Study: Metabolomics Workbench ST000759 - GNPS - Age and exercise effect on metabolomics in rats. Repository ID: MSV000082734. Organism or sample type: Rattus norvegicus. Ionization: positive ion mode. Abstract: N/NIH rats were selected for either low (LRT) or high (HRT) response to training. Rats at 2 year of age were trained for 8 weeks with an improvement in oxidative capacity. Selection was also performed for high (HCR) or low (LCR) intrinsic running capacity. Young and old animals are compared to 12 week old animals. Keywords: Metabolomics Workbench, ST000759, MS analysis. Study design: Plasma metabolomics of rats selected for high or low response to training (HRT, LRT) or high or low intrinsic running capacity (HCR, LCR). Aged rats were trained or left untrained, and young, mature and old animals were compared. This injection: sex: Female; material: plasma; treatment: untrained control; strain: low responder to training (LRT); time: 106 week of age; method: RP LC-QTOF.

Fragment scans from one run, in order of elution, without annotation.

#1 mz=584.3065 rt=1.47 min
(104.107, 3) (162.952, 1) (184.072, 6) (185.075, 2) (421.231, 3) (479.335, 3) (496.341, 9) (497.277, 1) (497.344, 44) (524.329, 2) (525.237, 19) (567.451, 2) (584.312, 100)

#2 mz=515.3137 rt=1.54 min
(86.098, 1) (104.107, 7) (162.946, 2) (184.072, 1) (240.097, 1) (286.937, 1) (313.273, 4) (316.951, 2) (359.186, 1) (419.186, 3) (419.250, 2) (431.182, 4) (475.209, 1) (476.774, 1) (478.262, 3) (478.327, 15) (485.776, 6) (515.313, 100)

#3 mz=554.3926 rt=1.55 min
(104.107, 3) (184.073, 14) (478.329, 8) (496.340, 100) (554.394, 14)

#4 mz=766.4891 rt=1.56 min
(104.106, 3) (459.247, 28) (460.252, 11) (496.337, 2) (518.320, 100) (519.325, 50) (534.300, 2) (766.490, 42)

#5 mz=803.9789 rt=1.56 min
(104.106, 16) (459.251, 46) (496.336, 5) (509.268, 7) (518.324, 81) (518.346, 8) (534.298, 8) (773.975, 100) (803.969, 53)

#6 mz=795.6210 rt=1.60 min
(184.073, 5) (478.325, 5) (496.339, 100) (518.327, 4) (519.321, 4) (795.622, 73)

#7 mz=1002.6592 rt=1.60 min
(104.107, 1) (459.250, 1) (478.325, 1) (496.339, 9) (510.353, 1) (518.323, 5) (754.990, 1) (991.676, 28) (999.448, 1) (1002.660, 100)

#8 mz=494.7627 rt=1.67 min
(88.113, 100) (184.070, 25) (229.000, 19) (375.174, 13) (431.173, 33) (432.204, 5) (435.151, 9) (435.170, 14) (472.771, 5) (473.260, 49) (477.220, 57)

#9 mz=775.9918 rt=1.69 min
(104.106, 4) (510.346, 1) (515.308, 3) (519.320, 2) (522.359, 2) (528.321, 3) (544.338, 2) (557.165, 2) (616.175, 30) (617.178, 72) (716.162, 2) (716.270, 11) (716.304, 2) (775.987, 100)

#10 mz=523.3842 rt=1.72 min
(86.097, 4) (104.108, 24) (105.111, 7) (125.000, 7) (166.062, 2) (184.073, 100) (185.076, 32) (258.110, 3) (340.293, 6) (446.275, 3) (505.348, 64) (521.694, 4)

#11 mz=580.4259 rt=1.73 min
(104.107, 2) (184.073, 11) (504.345, 7) (522.355, 100)

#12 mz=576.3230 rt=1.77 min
(100.113, 8) (165.028, 2) (183.041, 8) (184.073, 2) (229.003, 22) (379.106, 9) (417.156, 5) (435.170, 73) (459.236, 3) (477.217, 69) (518.325, 4) (520.354, 2) (544.343, 3) (546.313, 3) (559.291, 2) (559.343, 3) (559.391, 6) (576.319, 100)

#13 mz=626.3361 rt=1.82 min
(104.106, 5) (262.076, 2) (279.232, 3) (293.208, 3) (415.250, 7) (457.159, 5) (463.218, 20) (485.263, 28) (507.250, 8) (532.343, 4) (544.338, 80) (566.325, 17) (568.339, 12) (591.465, 4) (608.296, 2) (609.344, 2) (609.472, 8) (626.335, 100)

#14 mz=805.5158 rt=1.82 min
(104.108, 6) (341.182, 7) (341.265, 48) (457.144, 6) (485.269, 15) (503.192, 12) (522.357, 7) (525.311, 16) (532.333, 6) (544.334, 41) (545.343, 17) (545.359, 12) (658.230, 100) (665.442, 6) (744.446, 6) (745.293, 10) (761.398, 19) (769.426, 5)

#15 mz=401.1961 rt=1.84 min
(85.030, 1) (88.110, 1) (89.112, 1) (229.032, 1) (281.180, 11) (284.272, 1) (341.096, 6) (341.191, 6) (341.229, 1) (341.241, 1) (341.264, 1) (343.187, 2) (359.174, 1) (359.187, 1) (384.241, 1) (384.345, 1) (401.197, 100)

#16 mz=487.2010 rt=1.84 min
(149.092, 1) (157.060, 1) (219.054, 16) (353.126, 8) (367.140, 1) (426.265, 1) (427.221, 1) (485.663, 2) (487.201, 100)

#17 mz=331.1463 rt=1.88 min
(91.054, 2) (98.985, 4) (149.022, 5) (150.024, 3) (205.101, 7) (220.125, 75) (223.148, 6) (235.147, 100) (237.162, 2) (286.275, 2) (313.136, 8) (314.146, 4) (331.145, 16)

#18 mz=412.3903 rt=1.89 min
(59.063, 52) (83.087, 4) (88.116, 4) (100.113, 36) (102.135, 1) (148.083, 2) (223.152, 2) (294.194, 5) (313.147, 4) (321.208, 5) (323.195, 5) (352.179, 1) (377.334, 2) (395.257, 14) (395.384, 3) (412.390, 100)

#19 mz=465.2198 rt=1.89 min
(119.084, 9) (131.085, 4) (145.102, 4) (167.063, 5) (197.069, 6) (213.050, 6) (220.125, 37) (223.151, 12) (225.063, 7) (235.148, 100) (237.162, 25) (259.014, 7) (281.110, 10) (299.123, 6) (313.135, 8) (331.143, 59) (405.188, 4) (465.223, 26)

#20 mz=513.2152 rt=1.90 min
(184.073, 2) (457.151, 100) (513.214, 38)

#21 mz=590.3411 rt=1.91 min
(100.112, 5) (165.030, 2) (183.041, 6) (229.001, 20) (379.108, 5) (435.169, 100) (473.263, 6) (491.231, 19) (532.338, 12) (590.335, 93)

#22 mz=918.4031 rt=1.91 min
(510.355, 21) (521.145, 4) (532.334, 4) (550.182, 2) (594.173, 8) (638.156, 67) (656.167, 4) (918.398, 100)

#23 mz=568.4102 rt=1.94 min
(104.108, 2) (184.073, 15) (492.346, 8) (510.356, 100) (568.406, 16)

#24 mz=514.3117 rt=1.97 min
(100.111, 13) (104.105, 3) (119.084, 5) (135.081, 4) (184.073, 9) (185.083, 6) (186.076, 3) (187.079, 3) (415.209, 11) (433.402, 2) (455.308, 7) (457.145, 17) (458.156, 89) (479.347, 3) (496.354, 12) (514.318, 100)

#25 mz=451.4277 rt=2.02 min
(100.112, 12) (321.033, 3) (335.302, 5) (352.321, 35) (369.213, 2) (378.088, 3) (391.301, 3) (415.316, 4) (433.168, 3) (434.156, 100) (451.423, 23)

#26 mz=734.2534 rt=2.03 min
(616.175, 100) (638.159, 7) (674.228, 21) (734.261, 10)

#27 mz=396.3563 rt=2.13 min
(89.060, 6) (91.066, 3) (133.086, 10) (134.089, 5) (195.122, 21) (196.125, 28) (197.129, 27) (203.180, 3) (287.241, 4) (295.194, 100) (313.197, 6) (336.225, 7) (355.215, 5) (355.262, 6) (378.329, 3) (379.285, 8) (379.333, 59) (396.359, 41)

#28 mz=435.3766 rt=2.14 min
(59.062, 25) (102.131, 4) (117.009, 4) (147.116, 6) (165.028, 8) (183.042, 17) (225.060, 8) (229.004, 25) (273.213, 9) (279.212, 7) (323.031, 9) (337.191, 12) (352.160, 8) (377.203, 12) (378.091, 15) (379.096, 30) (417.329, 7) (435.379, 100)

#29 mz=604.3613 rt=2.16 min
(74.097, 9) (119.088, 1) (146.980, 3) (264.055, 1) (341.304, 3) (435.161, 4) (469.361, 1) (487.281, 15) (531.276, 5) (546.350, 36) (604.360, 100)

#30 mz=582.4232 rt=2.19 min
(184.073, 33) (506.362, 5) (524.372, 100) (582.425, 16)

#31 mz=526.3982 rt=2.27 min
(86.097, 4) (104.107, 21) (105.111, 8) (124.999, 6) (184.073, 100) (185.076, 47) (186.077, 33) (343.312, 5) (449.292, 3) (508.367, 65) (524.701, 4)

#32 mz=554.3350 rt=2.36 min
(147.018, 5) (321.028, 24) (377.092, 65) (433.157, 27) (481.126, 7) (487.275, 2) (496.334, 4) (537.193, 100) (546.360, 5) (554.333, 16)

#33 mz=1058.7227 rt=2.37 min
(487.281, 1) (524.372, 11) (546.352, 7) (1047.735, 46) (1058.719, 100)

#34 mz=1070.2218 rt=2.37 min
(487.279, 27) (488.285, 4) (538.387, 2) (546.353, 100) (547.355, 31) (627.460, 3) (805.030, 4) (1070.217, 99)

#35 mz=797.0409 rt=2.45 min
(104.106, 4) (184.074, 7) (487.280, 14) (506.362, 7) (524.370, 73) (546.354, 100) (547.351, 5) (556.350, 2) (737.281, 2) (737.335, 2) (797.034, 72)

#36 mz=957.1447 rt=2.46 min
(104.107, 5) (487.286, 4) (546.354, 43) (547.362, 5) (562.324, 4) (616.179, 66) (617.179, 100) (659.284, 2) (674.232, 24) (675.228, 40) (816.024, 12) (899.464, 2) (901.454, 4) (957.144, 87)

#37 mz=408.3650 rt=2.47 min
(89.060, 14) (133.086, 19) (149.024, 17) (151.097, 6) (167.031, 4) (177.112, 8) (195.123, 100) (251.047, 5) (391.289, 8) (391.343, 71)

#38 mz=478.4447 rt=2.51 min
(88.113, 100) (418.198, 3) (461.296, 2) (478.449, 86)

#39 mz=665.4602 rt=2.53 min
(100.113, 13) (184.073, 5) (317.146, 2) (446.167, 3) (447.160, 5) (525.192, 1) (544.196, 2) (581.235, 6) (582.254, 2) (605.271, 2) (637.303, 7) (637.331, 1) (638.287, 1) (638.317, 4) (648.453, 2) (654.337, 2) (655.329, 4) (665.455, 100)

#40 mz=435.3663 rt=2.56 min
(59.062, 18) (88.113, 58) (89.062, 19) (89.120, 14) (100.112, 35) (127.091, 15) (133.085, 29) (171.096, 13) (183.039, 40) (193.187, 9) (229.001, 15) (229.016, 25) (239.150, 100) (352.201, 88) (375.240, 46) (399.322, 37) (417.250, 14) (417.340, 90)

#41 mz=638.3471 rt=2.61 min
(337.023, 7) (338.026, 4) (393.085, 7) (394.089, 5) (469.116, 3) (470.119, 5) (525.180, 7) (526.183, 29) (581.241, 16) (582.245, 100) (621.312, 7)

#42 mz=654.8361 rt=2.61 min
(337.023, 5) (393.086, 5) (469.117, 3) (525.180, 15) (526.184, 3) (581.243, 52) (582.245, 12) (637.304, 100) (638.310, 36) (654.831, 2)

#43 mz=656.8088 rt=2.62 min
(337.024, 3) (393.081, 3) (525.175, 7) (526.183, 4) (527.184, 7) (581.241, 32) (582.244, 9) (583.246, 32) (584.247, 2) (637.304, 91) (638.306, 4) (639.311, 100) (640.316, 6) (648.296, 4) (654.330, 11) (656.808, 33)

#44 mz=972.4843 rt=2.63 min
(525.178, 2) (581.242, 17) (637.305, 100) (654.332, 32) (972.483, 26)

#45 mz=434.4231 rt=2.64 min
(88.113, 100) (100.111, 3) (351.215, 2) (399.323, 2) (416.310, 6) (417.217, 10) (417.353, 3) (434.422, 70)

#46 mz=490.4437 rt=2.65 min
(83.086, 5) (100.113, 30) (261.091, 4) (295.198, 8) (296.195, 12) (309.209, 42) (310.213, 100) (369.220, 6) (369.234, 21) (369.278, 4) (370.229, 12) (370.245, 17) (370.276, 11) (417.119, 4) (430.261, 19) (430.292, 7) (430.317, 4) (430.342, 3)

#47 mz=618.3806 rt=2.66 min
(88.078, 1) (88.113, 36) (119.085, 1) (500.145, 1) (531.277, 6) (558.160, 1) (559.171, 4) (560.362, 2) (616.397, 1) (618.379, 100)

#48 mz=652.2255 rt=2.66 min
(184.073, 8) (463.204, 2) (579.230, 3) (635.291, 100)

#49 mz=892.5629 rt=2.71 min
(239.142, 3) (256.164, 6) (256.263, 90) (622.148, 4) (637.309, 2) (832.591, 3) (892.559, 100)

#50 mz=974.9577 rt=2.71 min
(104.105, 5) (581.229, 3) (637.307, 100) (639.323, 18) (644.333, 3) (654.340, 24) (659.284, 67) (660.304, 12) (974.961, 74)

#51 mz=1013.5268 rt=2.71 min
(376.317, 100) (377.321, 90) (617.194, 14) (637.310, 45) (659.278, 66) (659.307, 35) (660.283, 11) (675.266, 11) (736.395, 26) (736.432, 12) (737.418, 15) (893.263, 40) (893.286, 18) (951.600, 9) (953.195, 9) (953.309, 25) (953.447, 9) (1013.539, 83)

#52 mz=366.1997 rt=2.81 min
(88.113, 38) (149.020, 3) (181.058, 5) (201.046, 12) (223.071, 3) (223.108, 3) (279.096, 100) (283.981, 3) (324.189, 5) (324.225, 2) (349.288, 4) (349.296, 6) (366.199, 39)

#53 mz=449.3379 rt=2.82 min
(59.062, 100) (102.127, 4) (283.148, 7) (359.197, 11) (393.105, 12) (431.346, 12)

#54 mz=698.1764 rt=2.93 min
(521.146, 7) (594.168, 22) (638.160, 100) (638.304, 5) (656.173, 7) (698.182, 61)

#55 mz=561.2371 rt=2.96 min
(88.113, 1) (427.190, 1) (438.987, 1) (440.978, 1) (502.282, 3) (502.303, 2) (561.238, 100)

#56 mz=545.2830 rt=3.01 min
(165.030, 3) (183.040, 16) (229.002, 32) (379.106, 11) (435.170, 100) (545.282, 44)

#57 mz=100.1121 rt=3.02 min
(53.044, 4) (55.057, 100) (58.068, 3) (83.087, 83) (100.114, 93)

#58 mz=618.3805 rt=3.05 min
(88.076, 1) (88.113, 49) (119.088, 2) (161.134, 1) (307.121, 2) (397.184, 2) (454.184, 2) (499.146, 1) (500.157, 1) (531.275, 6) (545.142, 2) (559.163, 9) (573.313, 4) (573.340, 1) (574.158, 1) (618.379, 100)

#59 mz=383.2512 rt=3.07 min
(323.225, 100) (341.237, 2) (383.252, 46)

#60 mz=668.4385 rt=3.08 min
(59.062, 6) (309.210, 38) (310.211, 32) (323.225, 58) (324.229, 48) (383.248, 7) (384.250, 11) (607.486, 5) (607.510, 7) (608.499, 100) (650.497, 5) (668.439, 51)
